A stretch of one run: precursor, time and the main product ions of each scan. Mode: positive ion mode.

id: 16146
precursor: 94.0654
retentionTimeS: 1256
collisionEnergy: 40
m/z (Th)	Relative intensity
94.065	1.00
61.350	0.02
END

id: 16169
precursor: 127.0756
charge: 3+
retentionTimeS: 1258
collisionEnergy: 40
m/z (Th)	Relative intensity
227.737	1.00
81.070	0.99
127.074	0.92
109.065	0.89
304.236	0.88
304.205	0.63
78.271	0.59
92.492	0.55
104.487	0.53
76.528	0.53
END

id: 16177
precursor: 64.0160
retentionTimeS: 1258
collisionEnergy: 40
m/z (Th)	Relative intensity
51.979	1.00
END

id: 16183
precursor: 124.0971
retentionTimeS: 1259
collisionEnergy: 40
m/z (Th)	Relative intensity
83.060	1.00
112.012	0.76
END

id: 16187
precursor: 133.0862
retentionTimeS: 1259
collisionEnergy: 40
m/z (Th)	Relative intensity
105.070	1.00
89.060	0.38
END

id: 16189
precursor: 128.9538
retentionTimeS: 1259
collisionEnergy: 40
m/z (Th)	Relative intensity
128.954	1.00
62.982	0.22
69.070	0.17
111.055	0.17
66.013	0.14
79.060	0.13
END

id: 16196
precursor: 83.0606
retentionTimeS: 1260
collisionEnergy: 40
m/z (Th)	Relative intensity
83.061	1.00
55.055	0.13
END

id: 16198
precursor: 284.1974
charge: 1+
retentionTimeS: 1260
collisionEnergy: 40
m/z (Th)	Relative intensity
239.140	1.00
60.081	0.67
89.060	0.59
278.947	0.49
107.086	0.38
136.113	0.37
57.070	0.34
91.992	0.29
71.085	0.29
94.128	0.28
END

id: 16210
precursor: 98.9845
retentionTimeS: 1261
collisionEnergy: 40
m/z (Th)	Relative intensity
98.984	1.00
99.056	0.20
99.092	0.05
99.045	0.04
END

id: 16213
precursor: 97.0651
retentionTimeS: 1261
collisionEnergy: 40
m/z (Th)	Relative intensity
97.065	1.00
70.066	0.11
78.872	0.10
END

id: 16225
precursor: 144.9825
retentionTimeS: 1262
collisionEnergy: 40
m/z (Th)	Relative intensity
121.967	1.00
132.894	0.60
104.544	0.57
57.771	0.53
END

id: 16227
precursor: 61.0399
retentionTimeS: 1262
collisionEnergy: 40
m/z (Th)	Relative intensity
61.040	1.00
50.827	0.01
54.911	0.01
56.795	0.01
58.146	0.01
END

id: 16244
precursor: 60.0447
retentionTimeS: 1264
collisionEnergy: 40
m/z (Th)	Relative intensity
60.045	1.00
60.081	0.29
60.056	0.23
60.337	0.03
END

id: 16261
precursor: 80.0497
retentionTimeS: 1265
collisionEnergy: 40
m/z (Th)	Relative intensity
80.050	1.00
53.039	0.02
END

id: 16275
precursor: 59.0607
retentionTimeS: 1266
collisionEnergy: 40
m/z (Th)	Relative intensity
59.061	1.00
59.049	0.34
58.279	0.02
END

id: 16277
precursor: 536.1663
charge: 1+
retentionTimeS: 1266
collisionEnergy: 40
m/z (Th)	Relative intensity
299.062	1.00
167.056	0.32
73.047	0.32
344.977	0.27
91.058	0.27
415.040	0.22
149.045	0.21
226.993	0.17
267.000	0.13
304.211	0.13
END

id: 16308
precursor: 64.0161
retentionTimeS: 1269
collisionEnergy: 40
m/z (Th)	Relative intensity
52.422	1.00
57.725	0.97
58.732	0.90
60.578	0.88
52.952	0.88
60.581	0.87
55.818	0.87
53.369	0.85
53.238	0.85
57.603	0.82
END

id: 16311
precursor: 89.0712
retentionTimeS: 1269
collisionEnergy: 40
m/z (Th)	Relative intensity
72.045	1.00
71.069	0.34
89.073	0.21
72.081	0.11
END

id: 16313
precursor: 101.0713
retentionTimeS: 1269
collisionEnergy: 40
m/z (Th)	Relative intensity
59.061	1.00
55.055	0.73
101.073	0.48
END

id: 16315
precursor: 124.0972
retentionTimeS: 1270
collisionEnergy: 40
m/z (Th)	Relative intensity
83.061	1.00
105.019	0.78
56.970	0.70
64.008	0.67
END

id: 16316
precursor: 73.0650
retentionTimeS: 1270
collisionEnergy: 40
m/z (Th)	Relative intensity
73.065	1.00
55.055	0.08
END

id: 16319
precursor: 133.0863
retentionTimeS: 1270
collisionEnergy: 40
m/z (Th)	Relative intensity
105.070	1.00
91.055	0.45
END

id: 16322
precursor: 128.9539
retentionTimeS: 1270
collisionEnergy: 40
m/z (Th)	Relative intensity
128.954	1.00
62.982	0.30
69.070	0.17
END

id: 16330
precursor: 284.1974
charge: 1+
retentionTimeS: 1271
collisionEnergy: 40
m/z (Th)	Relative intensity
239.140	1.00
89.060	0.69
57.070	0.67
278.948	0.52
182.837	0.34
211.818	0.26
END

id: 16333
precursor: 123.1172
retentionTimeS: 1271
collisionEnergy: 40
m/z (Th)	Relative intensity
81.070	1.00
123.117	0.47
END

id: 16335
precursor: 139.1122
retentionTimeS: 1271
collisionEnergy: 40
m/z (Th)	Relative intensity
111.092	1.00
95.231	0.66
111.424	0.64
82.703	0.58
END

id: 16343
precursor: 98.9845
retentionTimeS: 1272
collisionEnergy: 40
m/z (Th)	Relative intensity
98.984	1.00
99.056	0.18
99.092	0.08
99.044	0.06
END

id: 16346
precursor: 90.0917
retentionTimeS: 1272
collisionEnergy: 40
m/z (Th)	Relative intensity
72.081	1.00
90.092	0.64
END

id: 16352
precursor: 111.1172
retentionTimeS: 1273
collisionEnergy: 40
m/z (Th)	Relative intensity
83.061	1.00
69.070	0.47
55.055	0.46
70.065	0.32
93.070	0.30
END

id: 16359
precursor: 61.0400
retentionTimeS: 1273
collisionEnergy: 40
m/z (Th)	Relative intensity
61.040	1.00
50.071	0.01
END

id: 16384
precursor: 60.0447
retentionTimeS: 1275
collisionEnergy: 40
m/z (Th)	Relative intensity
60.045	1.00
56.189	0.03
END

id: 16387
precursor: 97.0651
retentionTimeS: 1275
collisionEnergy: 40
m/z (Th)	Relative intensity
97.065	1.00
70.065	0.18
69.045	0.15
69.070	0.14
87.038	0.13
79.054	0.12
END

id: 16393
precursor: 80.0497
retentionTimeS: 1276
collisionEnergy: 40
m/z (Th)	Relative intensity
80.050	1.00
53.039	0.02
END

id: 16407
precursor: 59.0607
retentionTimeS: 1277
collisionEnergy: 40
m/z (Th)	Relative intensity
59.061	1.00
59.050	0.38
END

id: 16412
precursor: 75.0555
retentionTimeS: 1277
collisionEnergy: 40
m/z (Th)	Relative intensity
58.029	1.00
75.056	0.64
END

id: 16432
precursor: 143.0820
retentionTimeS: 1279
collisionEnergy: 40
m/z (Th)	Relative intensity
143.082	1.00
115.087	0.17
113.256	0.07
59.412	0.07
END

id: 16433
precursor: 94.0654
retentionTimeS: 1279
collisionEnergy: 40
m/z (Th)	Relative intensity
94.065	1.00
53.563	0.03
51.852	0.02
52.271	0.02
64.850	0.02
78.076	0.02
54.023	0.02
74.352	0.02
52.263	0.02
END

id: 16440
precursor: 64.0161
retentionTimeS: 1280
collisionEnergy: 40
m/z (Th)	Relative intensity
54.383	1.00
50.889	0.95
59.782	0.93
57.806	0.90
55.864	0.90
59.122	0.90
51.693	0.87
57.733	0.87
54.487	0.86
61.089	0.85
END

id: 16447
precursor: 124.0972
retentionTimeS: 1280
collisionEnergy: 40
m/z (Th)	Relative intensity
83.061	1.00
52.057	0.39
END

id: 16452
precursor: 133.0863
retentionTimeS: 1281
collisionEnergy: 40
m/z (Th)	Relative intensity
105.070	1.00
77.675	0.30
62.118	0.30
92.202	0.28
61.350	0.27
50.120	0.27
59.773	0.25
END

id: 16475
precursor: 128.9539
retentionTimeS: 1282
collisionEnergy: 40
m/z (Th)	Relative intensity
128.954	1.00
129.067	0.50
128.062	0.31
129.102	0.26
END

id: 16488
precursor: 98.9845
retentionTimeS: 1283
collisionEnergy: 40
m/z (Th)	Relative intensity
98.984	1.00
99.055	0.26
99.044	0.05
99.092	0.04
END

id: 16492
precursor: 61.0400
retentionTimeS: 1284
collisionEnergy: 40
m/z (Th)	Relative intensity
61.040	1.00
55.282	0.01
51.579	0.01
END

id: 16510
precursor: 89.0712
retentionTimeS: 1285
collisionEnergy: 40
m/z (Th)	Relative intensity
72.045	1.00
71.069	0.36
89.073	0.22
71.062	0.09
END

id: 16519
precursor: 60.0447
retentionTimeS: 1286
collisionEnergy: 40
m/z (Th)	Relative intensity
60.045	1.00
60.081	0.25
60.056	0.20
END

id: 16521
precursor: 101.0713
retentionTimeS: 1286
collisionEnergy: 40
m/z (Th)	Relative intensity
59.061	1.00
55.055	0.70
101.073	0.38
74.009	0.35
59.049	0.29
END

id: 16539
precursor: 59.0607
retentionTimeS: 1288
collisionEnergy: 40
m/z (Th)	Relative intensity
59.061	1.00
54.834	0.02
END

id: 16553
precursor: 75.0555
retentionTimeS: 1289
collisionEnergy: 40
m/z (Th)	Relative intensity
58.029	1.00
75.056	0.55
END

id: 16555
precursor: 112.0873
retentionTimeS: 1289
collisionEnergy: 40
m/z (Th)	Relative intensity
112.087	1.00
95.061	0.68
END

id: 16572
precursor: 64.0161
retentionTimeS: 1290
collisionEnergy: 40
m/z (Th)	Relative intensity
59.189	1.00
57.833	0.97
61.881	0.97
54.903	0.91
58.716	0.87
59.571	0.86
57.392	0.84
56.223	0.83
51.765	0.82
52.434	0.80
END

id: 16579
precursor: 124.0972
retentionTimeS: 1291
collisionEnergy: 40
m/z (Th)	Relative intensity
107.061	1.00
53.007	0.92
END

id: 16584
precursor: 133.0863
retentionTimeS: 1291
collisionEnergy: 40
m/z (Th)	Relative intensity
105.070	1.00
89.060	0.46
END

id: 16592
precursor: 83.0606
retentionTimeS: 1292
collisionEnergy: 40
m/z (Th)	Relative intensity
83.061	1.00
55.054	0.13
END

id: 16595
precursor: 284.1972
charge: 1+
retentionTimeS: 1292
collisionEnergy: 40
m/z (Th)	Relative intensity
239.139	1.00
133.086	0.65
89.060	0.40
278.941	0.35
END

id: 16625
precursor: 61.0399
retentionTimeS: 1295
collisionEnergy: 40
m/z (Th)	Relative intensity
61.040	1.00
52.145	0.01
END

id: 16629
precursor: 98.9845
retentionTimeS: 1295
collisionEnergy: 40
m/z (Th)	Relative intensity
98.984	1.00
82.029	0.04
81.045	0.03
63.994	0.02
END

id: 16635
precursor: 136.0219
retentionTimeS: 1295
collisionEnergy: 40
m/z (Th)	Relative intensity
136.022	1.00
109.011	0.06
END

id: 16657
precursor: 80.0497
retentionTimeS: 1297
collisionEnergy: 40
m/z (Th)	Relative intensity
80.050	1.00
53.039	0.01
END

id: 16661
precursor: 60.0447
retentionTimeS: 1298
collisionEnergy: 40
m/z (Th)	Relative intensity
60.045	1.00
51.341	0.03
END

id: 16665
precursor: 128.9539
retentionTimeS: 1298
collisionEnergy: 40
m/z (Th)	Relative intensity
128.954	1.00
69.070	0.29
58.930	0.26
90.068	0.23
116.073	0.20
END

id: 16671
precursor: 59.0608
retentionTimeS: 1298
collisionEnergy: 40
m/z (Th)	Relative intensity
59.061	1.00
53.834	0.02
54.449	0.02
END

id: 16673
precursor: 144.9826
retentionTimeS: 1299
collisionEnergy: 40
m/z (Th)	Relative intensity
121.967	1.00
131.418	0.43
71.262	0.41
94.660	0.39
67.012	0.39
62.231	0.36
52.111	0.36
END

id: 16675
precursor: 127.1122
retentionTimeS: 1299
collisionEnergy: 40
m/z (Th)	Relative intensity
81.070	1.00
END

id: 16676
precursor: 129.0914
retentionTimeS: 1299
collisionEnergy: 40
m/z (Th)	Relative intensity
83.049	1.00
71.026	0.91
END

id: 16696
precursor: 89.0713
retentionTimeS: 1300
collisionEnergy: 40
m/z (Th)	Relative intensity
72.045	1.00
71.069	0.61
89.072	0.28
72.081	0.10
END

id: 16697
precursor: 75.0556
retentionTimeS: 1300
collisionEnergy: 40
m/z (Th)	Relative intensity
58.029	1.00
75.056	0.80
53.832	0.07
66.811	0.07
END

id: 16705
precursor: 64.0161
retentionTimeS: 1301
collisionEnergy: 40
m/z (Th)	Relative intensity
52.498	1.00
55.214	0.97
55.065	0.87
51.731	0.86
58.668	0.84
54.994	0.83
54.244	0.82
58.588	0.79
51.993	0.76
51.157	0.75
END

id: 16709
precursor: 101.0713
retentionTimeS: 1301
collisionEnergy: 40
m/z (Th)	Relative intensity
59.061	1.00
55.055	0.59
83.049	0.50
101.072	0.48
59.050	0.36
65.974	0.27
END

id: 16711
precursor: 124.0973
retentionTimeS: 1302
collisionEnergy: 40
m/z (Th)	Relative intensity
83.060	1.00
END

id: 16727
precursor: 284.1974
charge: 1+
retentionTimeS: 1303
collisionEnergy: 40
m/z (Th)	Relative intensity
89.060	1.00
239.139	0.98
57.070	0.96
279.854	0.51
90.063	0.49
END

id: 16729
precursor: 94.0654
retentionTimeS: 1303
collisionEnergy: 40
m/z (Th)	Relative intensity
94.065	1.00
51.367	0.02
78.711	0.02
86.303	0.02
END

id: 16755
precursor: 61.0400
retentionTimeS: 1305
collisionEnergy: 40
m/z (Th)	Relative intensity
61.040	1.00
54.545	0.02
END

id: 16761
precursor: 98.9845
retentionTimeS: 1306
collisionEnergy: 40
m/z (Th)	Relative intensity
98.984	1.00
52.907	0.02
END

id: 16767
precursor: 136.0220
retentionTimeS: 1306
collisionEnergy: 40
m/z (Th)	Relative intensity
136.022	1.00
109.011	0.06
END

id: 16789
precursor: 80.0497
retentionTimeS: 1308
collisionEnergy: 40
m/z (Th)	Relative intensity
80.050	1.00
53.039	0.02
62.014	0.01
END

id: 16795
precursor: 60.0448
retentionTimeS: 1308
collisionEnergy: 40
m/z (Th)	Relative intensity
60.045	1.00
60.056	0.30
60.081	0.28
END

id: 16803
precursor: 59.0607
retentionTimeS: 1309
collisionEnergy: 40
m/z (Th)	Relative intensity
59.061	1.00
59.049	0.32
END

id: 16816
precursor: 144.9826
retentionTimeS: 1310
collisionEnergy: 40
m/z (Th)	Relative intensity
121.967	1.00
140.634	0.23
99.651	0.22
130.326	0.22
75.720	0.20
53.613	0.20
61.782	0.18
END

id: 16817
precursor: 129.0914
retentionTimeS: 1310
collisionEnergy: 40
m/z (Th)	Relative intensity
69.070	1.00
129.092	0.88
END

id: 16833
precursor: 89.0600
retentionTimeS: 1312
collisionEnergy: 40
m/z (Th)	Relative intensity
72.045	1.00
71.069	0.71
72.081	0.13
END

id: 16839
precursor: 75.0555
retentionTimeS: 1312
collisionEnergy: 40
m/z (Th)	Relative intensity
58.029	1.00
75.056	0.51
59.498	0.06
END

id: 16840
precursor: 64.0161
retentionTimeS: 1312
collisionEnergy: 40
m/z (Th)	Relative intensity
53.133	1.00
55.412	1.00
59.896	0.97
62.386	0.89
59.192	0.87
62.173	0.86
55.565	0.84
56.065	0.82
56.709	0.82
62.390	0.78
END

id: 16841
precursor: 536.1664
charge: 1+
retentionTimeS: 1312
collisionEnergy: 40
m/z (Th)	Relative intensity
299.063	1.00
167.056	0.34
73.047	0.33
149.045	0.25
344.978	0.23
91.058	0.21
503.109	0.21
239.095	0.16
283.030	0.16
281.050	0.15
END

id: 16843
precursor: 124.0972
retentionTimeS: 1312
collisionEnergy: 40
m/z (Th)	Relative intensity
83.061	1.00
END

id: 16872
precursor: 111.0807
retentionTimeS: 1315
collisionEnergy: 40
m/z (Th)	Relative intensity
111.081	1.00
83.061	0.94
69.070	0.66
55.055	0.45
70.065	0.36
93.070	0.26
88.004	0.25
70.040	0.24
END

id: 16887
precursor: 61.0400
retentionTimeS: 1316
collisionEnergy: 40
m/z (Th)	Relative intensity
61.040	1.00
52.953	0.01
END

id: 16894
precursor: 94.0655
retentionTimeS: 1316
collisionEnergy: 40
m/z (Th)	Relative intensity
94.065	1.00
81.643	0.02
50.481	0.02
END

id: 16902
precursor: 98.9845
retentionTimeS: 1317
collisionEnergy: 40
m/z (Th)	Relative intensity
98.985	1.00
96.115	0.02
END

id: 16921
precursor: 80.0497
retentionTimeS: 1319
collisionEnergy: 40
m/z (Th)	Relative intensity
80.050	1.00
53.039	0.02
END

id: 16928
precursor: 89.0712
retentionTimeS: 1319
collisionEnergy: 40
m/z (Th)	Relative intensity
72.045	1.00
71.069	0.96
72.081	0.20
END

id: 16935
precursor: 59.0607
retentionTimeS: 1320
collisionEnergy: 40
m/z (Th)	Relative intensity
59.061	1.00
59.049	0.36
END

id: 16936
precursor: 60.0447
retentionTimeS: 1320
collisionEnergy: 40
m/z (Th)	Relative intensity
60.045	1.00
60.081	0.31
60.056	0.26
END

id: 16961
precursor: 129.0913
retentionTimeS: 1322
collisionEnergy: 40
m/z (Th)	Relative intensity
69.070	1.00
END

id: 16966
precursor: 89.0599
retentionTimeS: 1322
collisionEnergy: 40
m/z (Th)	Relative intensity
72.045	1.00
71.069	0.79
72.081	0.13
72.966	0.08
END

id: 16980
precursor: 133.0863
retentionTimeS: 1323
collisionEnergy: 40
m/z (Th)	Relative intensity
105.070	1.00
115.031	0.23
106.065	0.20
121.082	0.19
END

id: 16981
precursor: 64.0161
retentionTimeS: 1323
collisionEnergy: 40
m/z (Th)	Relative intensity
57.531	1.00
50.239	0.90
END

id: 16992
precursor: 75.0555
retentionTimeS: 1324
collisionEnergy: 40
m/z (Th)	Relative intensity
58.029	1.00
75.056	0.69
63.265	0.06
END

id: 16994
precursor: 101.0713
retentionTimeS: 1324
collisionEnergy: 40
m/z (Th)	Relative intensity
55.055	1.00
59.061	0.72
101.073	0.45
END

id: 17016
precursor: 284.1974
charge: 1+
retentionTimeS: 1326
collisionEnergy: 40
m/z (Th)	Relative intensity
278.946	1.00
239.140	0.94
57.070	0.90
89.060	0.66
235.167	0.61
135.968	0.46
234.941	0.42
55.977	0.42
END

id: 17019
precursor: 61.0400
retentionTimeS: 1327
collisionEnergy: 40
m/z (Th)	Relative intensity
61.040	1.00
51.968	0.02
51.426	0.02
END

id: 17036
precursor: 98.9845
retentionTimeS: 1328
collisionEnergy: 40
m/z (Th)	Relative intensity
98.984	1.00
82.029	0.03
80.974	0.03
55.018	0.03
58.065	0.03
END

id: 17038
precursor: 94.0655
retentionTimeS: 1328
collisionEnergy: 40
m/z (Th)	Relative intensity
94.065	1.00
87.587	0.02
END

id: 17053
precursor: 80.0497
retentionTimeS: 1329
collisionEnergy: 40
m/z (Th)	Relative intensity
80.050	1.00
53.039	0.01
END

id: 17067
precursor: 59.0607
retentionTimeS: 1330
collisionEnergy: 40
m/z (Th)	Relative intensity
59.061	1.00
51.028	0.02
END

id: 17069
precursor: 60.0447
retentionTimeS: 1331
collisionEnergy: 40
m/z (Th)	Relative intensity
60.045	1.00
60.081	0.30
60.056	0.28
END

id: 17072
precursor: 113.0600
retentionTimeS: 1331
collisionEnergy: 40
m/z (Th)	Relative intensity
113.060	1.00
67.055	0.54
END

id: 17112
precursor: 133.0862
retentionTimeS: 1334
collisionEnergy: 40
m/z (Th)	Relative intensity
105.070	1.00
91.054	0.35
54.922	0.27
END

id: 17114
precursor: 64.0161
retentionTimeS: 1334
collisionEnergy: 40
m/z (Th)	Relative intensity
60.280	1.00
53.895	0.89
55.412	0.79
END

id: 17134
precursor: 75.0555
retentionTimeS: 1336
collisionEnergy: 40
m/z (Th)	Relative intensity
58.029	1.00
75.055	0.58
57.045	0.05
END

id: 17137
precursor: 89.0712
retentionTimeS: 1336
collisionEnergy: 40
m/z (Th)	Relative intensity
72.045	1.00
71.069	0.79
89.072	0.44
72.081	0.17
END

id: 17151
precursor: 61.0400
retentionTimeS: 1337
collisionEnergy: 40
m/z (Th)	Relative intensity
61.040	1.00
57.908	0.01
END

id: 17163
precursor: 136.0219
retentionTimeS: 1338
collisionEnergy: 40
m/z (Th)	Relative intensity
136.022	1.00
109.011	0.05
END

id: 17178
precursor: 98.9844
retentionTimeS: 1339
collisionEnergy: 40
m/z (Th)	Relative intensity
98.984	1.00
81.045	0.03
82.029	0.02
END

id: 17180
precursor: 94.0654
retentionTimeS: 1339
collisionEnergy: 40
m/z (Th)	Relative intensity
94.065	1.00
62.919	0.03
84.968	0.02
END

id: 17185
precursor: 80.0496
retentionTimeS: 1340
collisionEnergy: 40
m/z (Th)	Relative intensity
80.050	1.00
53.039	0.02
51.055	0.01
END

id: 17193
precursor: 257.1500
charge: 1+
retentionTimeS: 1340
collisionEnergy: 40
m/z (Th)	Relative intensity
257.150	1.00
240.151	0.23
98.060	0.22
124.113	0.19
240.122	0.14
70.066	0.13
249.091	0.12
89.060	0.12
183.114	0.12
82.005	0.11
END

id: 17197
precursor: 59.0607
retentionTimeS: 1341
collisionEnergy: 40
m/z (Th)	Relative intensity
59.061	1.00
56.611	0.02
END

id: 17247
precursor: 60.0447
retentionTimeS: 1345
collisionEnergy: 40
m/z (Th)	Relative intensity
60.045	1.00
60.081	0.33
60.056	0.29
END

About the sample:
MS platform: Thermo Q Exactive HF-X Orbitrap
Preparation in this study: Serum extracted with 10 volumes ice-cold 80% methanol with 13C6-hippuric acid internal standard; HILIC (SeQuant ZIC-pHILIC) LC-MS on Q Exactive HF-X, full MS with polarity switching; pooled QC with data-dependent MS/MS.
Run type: pooled QC
Method: positive ion data-dependent MS/MS
Sample: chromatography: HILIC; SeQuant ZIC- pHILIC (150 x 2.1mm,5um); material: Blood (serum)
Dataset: Aromatic Microbial Metabolite Hippuric Acid Potentiates Pro-Inflammatory Responses in Macrophages through TLR-MyD88 Signaling and Lipid Remodeling - Non-targeted metabolomics of C57BL/6 mice infected with Escherichia coli
Accession: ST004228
